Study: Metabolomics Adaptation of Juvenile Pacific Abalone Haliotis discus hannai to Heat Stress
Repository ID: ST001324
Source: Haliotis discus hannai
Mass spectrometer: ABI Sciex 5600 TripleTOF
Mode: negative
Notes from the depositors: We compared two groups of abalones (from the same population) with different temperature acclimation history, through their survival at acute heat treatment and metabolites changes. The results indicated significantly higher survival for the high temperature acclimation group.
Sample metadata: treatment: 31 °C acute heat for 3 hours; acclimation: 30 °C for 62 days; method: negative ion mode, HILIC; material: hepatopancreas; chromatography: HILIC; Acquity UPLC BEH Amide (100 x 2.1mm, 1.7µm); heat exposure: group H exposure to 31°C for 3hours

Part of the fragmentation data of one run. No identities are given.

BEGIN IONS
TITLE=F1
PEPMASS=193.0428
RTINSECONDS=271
44.9994 500
59.0147 999
61.9876 428
65.9948 428
71.0128 500
95.0214 428
100.9975 500
103.0314 428
104.0510 428
107.0511 500
121.9885 428
174.9346 428
END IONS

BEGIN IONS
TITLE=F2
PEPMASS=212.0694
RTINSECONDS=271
61.9876 500
64.9702 500
70.0298 428
78.9177 428
79.9560 999
87.0087 999
91.9790 428
93.0332 428
94.9789 428
95.9359 428
96.9170 428
98.0256 999
111.0899 428
124.0115 999
126.9014 428
130.0905 428
138.0266 428
140.1164 428
140.9978 428
142.0728 428
142.8947 428
143.0712 428
148.1156 428
210.0436 428
END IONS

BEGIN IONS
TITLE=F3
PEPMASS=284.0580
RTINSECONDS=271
59.0125 59
60.0186 25
61.9865 999
62.9852 89
74.0236 25
79.9572 25
83.0489 25
85.0160 25
94.9926 25
106.9885 30
118.0627 25
122.0366 25
124.0037 59
125.0214 25
126.0180 25
126.9156 25
136.0083 30
148.0455 25
152.0026 118
155.0305 25
158.0706 25
162.9846 25
168.0285 25
169.1050 25
178.0599 25
181.0597 25
192.9323 25
194.9344 25
197.0375 25
202.0298 25
206.0122 25
207.1534 25
220.0335 59
221.0666 25
224.0204 30
266.0345 30
END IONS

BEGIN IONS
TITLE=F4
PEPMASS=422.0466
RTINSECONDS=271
61.9876 666
62.9863 285
72.9970 285
80.9644 285
96.0226 333
111.0869 285
139.0290 333
141.1096 285
143.0342 285
143.8320 285
151.9957 285
154.0469 285
161.0100 285
164.0052 285
166.0869 285
178.9837 285
182.0272 999
182.9651 285
201.0264 333
205.0069 285
216.9944 285
220.0877 285
221.0123 285
224.0120 333
236.9978 333
240.9472 285
242.1091 285
258.0455 333
265.0750 285
265.9727 333
273.0807 333
276.0310 285
279.9956 666
280.1226 285
282.0451 285
316.1015 333
END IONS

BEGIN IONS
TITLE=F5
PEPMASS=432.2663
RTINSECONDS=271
59.0244 25
61.9865 999
62.9372 25
72.0194 25
80.9113 25
87.0074 29
88.0408 25
114.0554 25
118.0489 25
119.0328 25
124.0099 25
128.0565 25
129.0667 29
130.0761 25
133.0645 25
148.0506 25
182.0386 29
201.0881 29
252.0087 29
254.0877 25
258.1404 25
266.1561 25
267.1267 25
274.0872 25
275.0536 25
280.0285 25
280.1978 25
283.9908 25
287.1231 25
299.1552 25
310.2177 25
334.2234 29
352.2356 29
367.0983 29
369.1475 29
402.1742 58
END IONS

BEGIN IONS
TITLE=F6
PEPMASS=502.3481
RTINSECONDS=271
61.9887 999
101.9785 171
124.0131 171
135.0235 171
182.0291 200
184.0826 171
262.9834 171
265.1254 171
279.9956 200
298.1691 171
299.9651 171
340.1456 171
358.9879 171
361.1105 171
366.0974 171
369.2096 171
378.9835 171
382.0098 171
398.9679 171
406.1464 171
412.1613 171
432.1784 171
440.3206 171
458.2125 171
END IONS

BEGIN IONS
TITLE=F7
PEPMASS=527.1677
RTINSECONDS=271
59.0179 500
61.9854 500
111.0158 500
113.0177 500
143.0359 428
156.0242 428
180.0268 428
182.0348 500
183.0297 428
195.0816 428
205.0512 428
220.9725 428
241.1261 428
271.1173 428
302.0106 428
306.0266 428
311.9998 428
346.9203 428
367.1064 428
387.0445 428
395.1902 500
399.1447 428
401.0674 428
435.1400 428
444.9506 428
447.2955 428
452.0247 428
465.2756 428
467.1143 500
467.3148 999
483.1867 428
497.2345 428
509.1882 428
END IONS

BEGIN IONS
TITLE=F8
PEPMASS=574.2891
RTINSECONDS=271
61.9876 333
80.9644 285
105.9981 285
121.9854 333
122.9808 285
124.0099 285
138.9793 285
154.0173 285
171.0072 999
173.0402 285
182.0329 666
186.0747 285
196.0642 285
217.0068 285
234.0948 285
243.0086 285
247.0186 285
271.0849 285
286.0882 285
294.0822 285
296.9837 285
314.0187 285
315.1228 285
325.1779 285
350.0920 285
354.0102 285
363.0278 285
363.1402 285
365.0146 285
399.0156 285
408.1029 285
410.1922 285
411.2203 285
426.0506 285
454.0646 333
454.2054 333
END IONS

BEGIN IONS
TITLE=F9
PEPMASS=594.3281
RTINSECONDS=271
59.0190 500
61.9898 428
84.0148 428
123.0353 428
124.0162 428
139.0257 428
140.0266 428
141.0245 428
158.1165 500
166.0235 428
180.0758 428
182.0310 999
183.0829 428
223.0959 428
227.9964 428
259.1144 428
265.0704 428
265.9910 500
269.0872 428
301.0370 428
305.0171 428
306.0905 428
310.1261 428
326.0807 428
409.9958 428
413.9863 428
415.2483 428
423.9994 428
448.2441 428
451.9828 428
473.9823 428
490.0501 428
491.0336 428
492.2395 428
525.0544 428
574.2513 500
END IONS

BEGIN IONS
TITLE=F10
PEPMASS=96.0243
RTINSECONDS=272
42.0014 500
50.0051 500
63.9457 428
68.0135 428
69.0256 428
76.9686 428
77.9680 999
79.9623 999
END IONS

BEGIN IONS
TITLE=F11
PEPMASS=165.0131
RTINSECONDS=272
41.9987 999
44.0299 171
59.0136 200
69.0337 171
74.9904 171
77.0414 799
84.9875 171
92.0221 200
104.0624 171
121.0312 400
122.0009 400
149.0097 599
END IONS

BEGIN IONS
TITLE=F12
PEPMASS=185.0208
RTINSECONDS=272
41.9987 500
44.9975 214
59.0125 500
59.9936 214
61.9887 214
64.9724 250
68.0263 214
69.0080 214
78.9876 214
79.9572 749
80.9619 500
81.9601 250
82.9746 214
87.0087 214
94.9830 999
111.0277 214
112.0145 214
122.9746 214
136.9967 250
139.0340 214
142.0125 214
148.9685 250
END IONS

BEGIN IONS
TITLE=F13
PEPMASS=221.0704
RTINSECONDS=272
59.0125 799
61.9865 171
73.0247 171
74.9721 200
77.0438 200
78.9152 171
79.9572 999
80.9632 599
86.0284 171
88.1014 171
89.0192 200
92.9912 171
97.0291 171
101.0243 171
105.0439 171
106.9784 599
113.0611 171
124.0052 200
132.9835 200
135.0790 171
135.9296 200
149.0080 171
155.0830 200
157.1003 200
158.9995 171
164.9767 171
166.9718 200
178.0637 171
193.0319 200
193.9135 171
203.0238 171
206.1252 171
END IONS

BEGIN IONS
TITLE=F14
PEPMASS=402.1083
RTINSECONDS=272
45.9928 36
55.0180 31
59.0168 36
61.9876 999
73.0295 31
89.0246 31
96.0213 31
97.9560 31
113.0237 31
115.0421 31
122.9746 36
130.0504 31
139.0290 36
144.0292 31
156.9876 31
160.0805 31
166.0162 31
171.0697 31
172.9515 31
173.0680 31
178.0356 31
180.9954 36
182.0254 36
183.0088 36
185.0486 36
189.0134 31
237.1644 31
238.0027 36
238.9641 31
242.0282 31
255.2270 31
257.1501 36
258.0455 31
304.0582 31
342.0948 36
402.1066 36
END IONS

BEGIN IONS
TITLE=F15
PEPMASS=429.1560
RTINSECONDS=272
45.9918 40
59.0136 94
61.9887 999
78.9202 40
87.0599 40
89.0259 40
97.0319 40
99.0076 40
99.9270 40
101.0229 40
113.0178 40
115.0481 47
119.0358 47
124.0052 40
132.9236 40
139.0174 47
140.0200 40
145.0497 40
172.0084 40
182.0273 47
224.1130 47
225.1071 40
226.1266 40
228.1577 40
229.0884 40
246.8310 40
252.9086 40
260.0291 40
265.0270 40
271.0502 40
280.9205 40
309.0851 40
333.2248 94
341.1779 47
351.2420 141
369.2420 141
END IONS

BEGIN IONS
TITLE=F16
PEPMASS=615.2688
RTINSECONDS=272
61.9843 77
80.9214 66
96.0268 77
112.0116 66
131.0781 66
139.0273 230
162.0119 66
165.0074 66
182.0329 999
187.0575 66
191.0455 66
196.9586 66
204.0463 66
227.1188 66
245.1405 66
260.1243 66
278.1176 66
294.0196 66
314.9657 66
342.0637 66
351.2420 77
352.1776 66
362.1661 66
365.9683 66
366.1807 66
386.0388 66
387.2076 66
397.0250 66
407.0107 66
444.0529 66
460.0855 66
493.2222 66
494.9683 66
533.2004 77
571.2447 77
597.2350 77
END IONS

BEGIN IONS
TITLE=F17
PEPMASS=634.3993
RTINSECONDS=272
41.9978 28
96.0213 98
122.9777 28
124.0052 28
139.0240 260
166.0217 28
169.0813 28
181.0257 28
182.0291 999
184.0330 28
185.0161 28
186.8941 28
219.9731 28
221.0582 28
225.1577 28
230.9789 28
267.1153 28
272.0669 33
296.0859 28
330.1153 28
332.9734 28
334.0950 28
397.0278 28
410.0044 65
413.0490 28
439.0270 28
444.0203 28
449.0478 28
477.1788 28
492.0213 28
494.9683 28
497.1468 28
498.9658 28
514.1217 28
515.2503 28
517.1021 28
END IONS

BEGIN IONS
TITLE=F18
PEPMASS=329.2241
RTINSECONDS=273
59.0114 333
61.9887 333
67.0343 285
80.9189 285
81.0340 285
83.0515 666
84.0457 285
85.0367 285
96.0157 333
98.0214 285
107.9924 285
116.0678 666
121.0698 285
130.0873 285
137.0576 285
139.0273 999
143.0914 285
153.0178 285
177.0002 285
186.9556 285
187.1036 285
189.0289 285
197.1914 285
198.0942 285
199.1816 285
211.0265 285
211.1551 285
224.0730 285
226.0780 285
229.1565 285
236.1160 285
243.1050 285
250.9947 285
251.1149 285
265.0407 285
269.2532 666
END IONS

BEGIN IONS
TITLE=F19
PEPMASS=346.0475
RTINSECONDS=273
61.9887 999
65.0348 285
72.0087 285
80.9644 333
81.9741 285
88.0355 285
97.0388 285
112.0190 285
114.9954 285
123.8613 285
124.0037 333
124.9727 666
130.1081 285
138.0316 285
139.0240 333
141.0178 285
148.0745 285
172.0158 285
182.0386 333
192.0725 285
194.0016 285
204.0242 285
207.1089 285
213.1488 285
221.0269 285
224.9974 285
229.1501 285
238.1219 285
241.8992 285
247.0098 285
267.1681 285
270.9299 285
274.0896 285
283.1248 285
284.0785 285
329.2146 333
END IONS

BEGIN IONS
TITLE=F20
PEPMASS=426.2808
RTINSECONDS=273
61.9898 333
70.0309 285
71.0128 666
96.0199 333
101.0201 333
108.0464 666
113.0237 285
116.0724 285
120.0037 285
122.9808 285
124.0115 285
124.9711 285
127.0392 285
128.9933 285
130.0536 999
138.0597 285
142.9687 285
144.0309 285
172.0619 285
181.0748 285
182.0443 333
183.0887 285
189.0250 285
197.0927 285
204.0021 333
222.1000 285
236.0166 285
241.0694 285
253.0762 285
258.1426 285
262.0817 285
269.1887 285
276.9891 285
282.0475 285
288.0192 285
295.2064 285
END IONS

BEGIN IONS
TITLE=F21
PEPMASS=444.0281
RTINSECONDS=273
60.0197 856
61.9898 999
69.0080 856
103.9807 856
122.9808 856
139.0273 856
142.0493 856
144.0292 856
145.0497 999
153.0057 999
154.0591 856
165.0020 856
178.0731 856
182.0405 999
182.9670 856
194.1249 856
200.0433 999
204.0001 856
206.0163 856
208.0443 999
215.0075 856
216.9985 999
219.9731 856
223.0434 999
264.0145 999
278.9807 856
279.9956 856
283.0255 856
293.0445 856
310.0073 856
313.2273 856
316.9566 856
319.0039 856
338.1787 856
400.2292 999
426.2769 999
END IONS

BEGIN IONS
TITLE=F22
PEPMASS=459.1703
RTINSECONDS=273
45.9956 500
59.0190 428
61.9898 999
72.9922 428
78.9189 428
82.0275 428
87.0441 428
98.0479 428
122.9699 500
134.9418 428
136.0099 428
138.9942 428
141.0662 428
145.0632 428
155.9066 428
176.0703 428
178.0374 428
182.0273 428
190.0562 428
196.9467 428
197.1065 428
201.0403 428
216.0329 428
216.9944 500
219.0029 428
224.9911 428
237.0605 428
265.0636 428
295.0712 428
299.0215 428
314.9682 428
328.1190 428
330.1816 428
334.1027 428
354.2245 428
367.1576 428
END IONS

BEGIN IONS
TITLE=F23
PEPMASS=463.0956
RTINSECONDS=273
59.0158 333
61.9898 666
73.0295 285
79.9510 333
96.0185 333
122.9761 999
124.0084 333
139.0257 999
167.0717 285
173.0107 285
175.0146 285
182.0311 333
184.0807 285
203.0218 285
204.9727 285
208.0910 285
213.1405 285
215.0611 285
217.0110 999
218.0161 285
223.0245 333
224.1151 285
236.9913 666
243.1094 285
260.9409 285
264.0259 285
266.0323 285
280.0050 666
282.9143 285
284.0667 285
294.0992 285
295.0929 285
299.0385 285
321.0302 285
321.1485 285
326.0731 285
END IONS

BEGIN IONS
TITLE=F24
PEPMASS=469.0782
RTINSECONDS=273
61.9887 500
95.0282 214
96.9613 250
106.9595 214
119.0174 214
124.0084 250
128.0358 214
130.9929 214
139.0290 500
142.0309 214
144.0225 214
154.9867 214
182.0291 999
183.0753 214
204.0222 214
204.1447 214
216.9985 214
221.0415 214
225.1239 214
247.0054 214
248.1132 214
287.1041 214
305.0735 214
306.0045 214
310.9978 214
313.0383 214
313.1502 749
316.1465 214
326.0274 214
337.2206 214
338.1115 214
344.0288 250
392.0453 250
401.1491 250
431.1653 250
451.2840 250
END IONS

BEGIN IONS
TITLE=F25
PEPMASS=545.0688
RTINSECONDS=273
61.9943 999
90.0271 285
122.9792 285
124.0021 285
139.0190 333
179.9985 285
182.0329 666
183.0335 285
196.0662 285
197.0611 285
217.0027 285
225.1092 285
245.1867 333
254.9935 285
263.0768 285
269.1103 285
277.0546 285
280.0074 285
281.9909 285
292.1479 285
299.0045 333
301.2028 285
314.0984 285
321.0554 285
322.9921 285
324.1574 285
344.9678 333
348.0205 285
362.0966 285
365.1784 285
381.9989 285
385.0537 285
390.0306 285
398.9988 333
442.0089 333
483.2022 333
END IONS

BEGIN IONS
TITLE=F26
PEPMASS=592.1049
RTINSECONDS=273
61.9898 250
122.9777 214
124.0115 250
126.0085 214
136.9030 214
139.0224 500
141.0128 214
152.9970 214
179.9589 214
182.0367 999
208.9879 214
217.0731 214
221.0603 214
222.0581 250
260.1152 214
281.9861 214
301.0126 214
313.0806 214
342.2066 214
368.0117 214
368.1357 214
371.2132 250
387.1026 214
394.9696 214
409.0204 214
409.2251 214
411.9930 214
428.1505 214
462.1013 214
472.7838 214
474.3557 214
497.3034 214
509.9496 250
521.2904 214
528.8643 214
529.2910 250
END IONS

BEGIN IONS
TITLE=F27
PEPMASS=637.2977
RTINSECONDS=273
61.9887 333
88.0395 285
126.0085 285
139.9917 285
144.0326 285
182.0235 666
183.9854 285
185.0161 285
193.0358 285
199.0606 285
220.0210 285
238.1241 285
272.0924 285
342.0507 285
353.0722 285
385.0124 285
387.0334 285
388.0432 285
422.0138 285
423.1636 285
431.1595 285
437.0740 285
437.2033 285
470.2541 285
478.0141 285
495.2498 285
517.2076 285
522.2663 285
529.3329 285
547.1729 285
551.1445 285
555.2132 285
593.2271 333
602.2149 666
619.2351 999
620.2497 333
END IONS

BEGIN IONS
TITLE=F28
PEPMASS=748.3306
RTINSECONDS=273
61.9887 30
80.0113 26
122.0786 26
122.9995 26
126.0211 26
129.0491 30
139.0273 30
140.0200 26
141.0228 26
153.0491 26
156.0575 30
166.0633 60
182.0311 30
200.0473 999
240.0406 91
463.2288 30
503.2378 477
505.2511 60
507.2431 60
529.2166 60
531.9713 26
545.9803 26
547.2321 507
547.9029 26
548.2582 26
548.9560 26
549.2656 60
550.2706 26
551.2534 26
555.0410 30
637.2515 30
660.2697 30
686.3004 60
704.2980 289
730.2777 60
745.9733 60
END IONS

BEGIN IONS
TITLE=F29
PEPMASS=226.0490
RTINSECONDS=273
42.0015 118
59.0115 138
61.9910 414
71.0140 118
75.0062 118
78.9889 118
79.9598 552
80.9632 414
83.0426 138
84.0586 138
87.0114 118
93.0441 118
96.0131 118
101.0611 118
108.0450 118
108.9922 138
118.9930 118
124.0147 138
126.0007 118
130.0842 138
136.0034 276
138.0267 118
147.0333 118
150.0081 118
165.0129 118
166.0181 999
END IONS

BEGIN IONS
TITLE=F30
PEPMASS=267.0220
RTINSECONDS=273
41.9978 666
59.0158 333
61.9855 333
68.0240 285
69.0081 666
73.0379 285
80.9695 285
83.0554 285
87.0219 285
96.0199 666
97.0278 285
106.9813 285
107.9837 285
109.0318 285
111.0292 285
119.0190 285
123.0136 285
124.0084 285
126.0607 285
135.0350 333
139.0208 999
147.0299 285
163.1121 285
182.0331 333
193.1160 285
196.0564 285
209.0023 285
END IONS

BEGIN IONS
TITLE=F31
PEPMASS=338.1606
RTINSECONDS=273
58.0289 999
59.0158 856
61.9877 999
71.0140 856
73.0343 856
78.9165 856
85.0251 856
88.0408 999
88.9928 856
102.0283 856
110.0260 856
113.9955 856
116.9310 856
120.0438 856
121.9886 856
122.9824 856
124.0084 999
128.0725 856
130.0553 999
139.0224 999
143.0511 856
146.0433 856
151.0547 856
152.0061 856
166.0489 856
167.0482 856
169.0594 999
172.1136 856
174.9980 856
201.0185 999
204.0906 856
221.0500 856
228.0347 856
231.0795 856
248.9641 999
258.1157 999
END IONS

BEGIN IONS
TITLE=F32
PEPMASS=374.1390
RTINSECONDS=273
41.9978 285
59.0136 333
61.9888 999
79.9560 333
80.9177 285
81.9525 285
83.0490 285
94.0241 285
112.0057 285
113.0223 285
119.0344 333
122.9793 666
124.9712 285
128.0423 285
129.0380 285
130.0473 285
138.9843 285
152.9866 285
177.0096 285
182.0312 333
188.0969 285
195.0405 285
203.0960 285
210.1558 285
217.0007 285
218.0391 285
226.0295 285
228.1366 285
240.9932 285
251.1084 285
282.0193 285
283.0800 285
307.1095 285
310.2005 285
338.0652 285
346.1305 285
END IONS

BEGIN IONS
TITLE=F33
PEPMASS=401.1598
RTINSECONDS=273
59.0126 57
61.9888 999
80.9619 49
90.0298 49
92.9669 49
96.0089 49
114.0165 49
118.9945 49
121.0328 49
121.9886 49
124.0084 49
129.0285 49
136.0412 49
139.0241 49
140.9745 57
151.0236 49
151.9992 49
155.0761 49
158.9695 49
163.0673 49
174.9942 49
180.0326 57
181.0636 49
184.0427 57
188.0834 49
189.0657 49
211.0899 49
218.9489 49
230.2897 49
236.9871 57
238.0809 49
250.1073 49
295.0979 114
319.0092 57
325.1021 57
339.1513 57
END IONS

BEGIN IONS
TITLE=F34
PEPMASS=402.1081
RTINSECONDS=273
45.9957 37
61.9877 999
71.0152 32
86.0336 32
91.0260 37
96.9600 32
101.0201 37
112.0384 32
119.0390 32
124.0037 32
128.0359 32
139.9535 32
141.1097 32
145.0498 32
172.0638 32
179.9892 37
181.0314 37
186.1189 32
196.1174 32
198.9477 37
199.1044 32
211.0695 32
235.0635 32
238.0397 32
244.1317 32
245.0900 32
257.1503 37
258.0547 32
262.0887 32
267.1108 32
282.1161 32
286.1668 32
300.9786 32
314.0787 32
315.0557 37
319.0292 32
END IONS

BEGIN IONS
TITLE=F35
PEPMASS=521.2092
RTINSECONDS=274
61.9899 169
71.0164 72
72.0123 72
85.9971 72
96.0268 84
115.0030 84
121.9591 72
122.9777 72
124.0350 72
139.0257 337
145.0278 72
165.0075 72
167.0373 72
175.0556 72
177.0919 72
181.0390 84
182.0331 999
183.0755 624
183.9512 72
197.0514 72
211.0776 72
262.9721 72
270.1743 72
275.1400 72
297.0517 72
322.1796 72
338.0239 72
344.0029 72
364.1240 72
379.0522 84
401.1803 84
405.2579 169
406.2288 169
431.1977 84
458.2339 84
477.1883 84
END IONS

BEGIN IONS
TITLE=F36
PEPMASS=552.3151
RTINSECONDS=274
59.0104 124
86.0011 124
96.0186 289
98.9475 124
122.9762 124
139.0241 434
141.0179 124
142.0544 124
155.0778 124
168.0487 124
182.0368 999
186.0806 124
200.0374 124
246.0854 124
254.0005 124
268.9906 124
281.1303 124
284.1924 124
287.1281 124
290.0429 145
295.9918 124
303.0814 124
326.1215 124
335.2263 124
356.0069 124
379.0604 124
386.1495 124
389.0268 124
389.2014 124
405.2550 124
410.0103 145
412.0788 124
417.1809 124
492.0528 145
521.1111 145
521.2587 145
END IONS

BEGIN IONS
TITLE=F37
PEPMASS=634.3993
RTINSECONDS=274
41.9996 47
61.9877 41
96.0213 47
139.0257 237
159.0740 41
168.0177 41
175.0612 41
182.0293 999
183.1287 41
183.8997 41
184.8099 41
200.0494 41
229.0822 41
264.9791 41
269.1197 41
295.1510 41
301.0372 41
306.0932 41
335.1054 41
375.1335 41
390.9945 47
408.2650 41
430.1128 41
454.9577 41
456.0405 41
486.1726 41
493.1569 41
513.9754 41
515.0401 41
524.1824 41
533.2040 47
535.9821 41
551.2174 41
571.2921 41
590.2397 41
592.2045 41
END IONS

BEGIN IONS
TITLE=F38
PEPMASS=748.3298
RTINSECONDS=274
98.0090 22
166.0707 22
182.0293 43
200.0474 999
240.0386 22
463.2381 43
488.2384 43
503.2412 205
505.2356 22
507.2371 65
529.2104 22
547.2225 309
548.2289 22
549.2363 65
550.2742 22
571.3861 22
584.0321 22
660.2990 43
704.2947 162
730.2972 43
745.9852 43
END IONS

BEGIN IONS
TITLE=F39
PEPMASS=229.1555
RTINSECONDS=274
42.0006 428
59.0147 999
61.9888 428
72.9923 428
82.0301 428
83.0233 428
87.0481 428
101.0710 428
111.0559 428
124.0006 428
126.0212 500
126.9949 428
140.9945 428
145.1039 428
150.9891 428
167.1427 500
185.1558 428
211.1450 999
211.9995 428
END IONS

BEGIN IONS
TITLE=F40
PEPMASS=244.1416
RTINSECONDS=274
46.9970 428
57.9765 428
59.0136 500
63.9919 428
70.0310 500
71.0318 428
73.0403 428
79.9560 428
82.0620 428
83.0464 428
84.0496 428
87.0534 428
90.9884 428
95.9828 500
96.9558 428
100.0394 428
112.0741 428
113.0402 500
114.0195 500
124.0757 500
126.0023 428
128.0709 428
129.1003 999
130.0826 428
141.0296 428
154.0139 428
155.1163 500
164.0882 428
167.1463 428
184.1132 428
192.0103 428
199.9957 428
204.1407 428
211.1348 500
226.1225 500
END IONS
